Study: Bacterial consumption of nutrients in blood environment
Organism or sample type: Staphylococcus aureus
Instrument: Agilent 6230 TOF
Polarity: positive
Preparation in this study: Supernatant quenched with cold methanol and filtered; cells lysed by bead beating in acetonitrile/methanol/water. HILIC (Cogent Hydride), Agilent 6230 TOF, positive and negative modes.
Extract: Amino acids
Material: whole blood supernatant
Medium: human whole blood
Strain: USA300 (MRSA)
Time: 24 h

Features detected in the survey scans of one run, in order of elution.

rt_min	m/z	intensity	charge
1.80	153.053	2.0e4	-
1.80	546.283	8.7e3	-
1.80	604.211	6.8e3	-
1.82	57.010	3.2e4	-
1.82	408.169	3.1e4	-
1.82	77.068	2.0e4	-
1.82	614.135	1.8e4	-
1.82	199.096	1.7e4	-
1.82	460.322	1.3e4	-
1.82	458.373	1.3e4	-
1.82	421.344	1.2e4	-
1.82	764.521	9.1e3	1
1.82	385.147	7.5e3	-
1.82	108.071	7.2e3	-
1.83	489.205	2.0e4	-
1.83	520.337	1.8e4	-
1.83	516.238	1.6e4	-
1.83	350.318	1.3e4	-
1.83	616.133	1.2e4	1
1.83	398.368	9.3e3	-
1.83	425.167	8.1e3	-
1.83	766.531	7.4e3	-
1.85	163.082	2.5e4	-
1.85	674.231	1.0e4	-
1.85	672.197	9.8e3	1
1.87	723.487	1.1e4	-
1.88	652.248	2.8e4	1
1.88	740.522	9.7e3	1
1.88	585.263	9.2e3	-
1.90	417.044	2.6e4	-
1.90	657.273	2.3e4	1
1.90	454.121	1.5e4	-
1.90	553.184	9.9e3	-
1.90	435.200	9.5e3	-
1.90	353.988	8.0e3	-
1.90	664.453	6.7e3	-
1.90	613.896	6.5e3	-
1.90	209.147	6.4e3	-
1.92	384.151	3.6e4	1
1.92	471.107	3.6e4	1
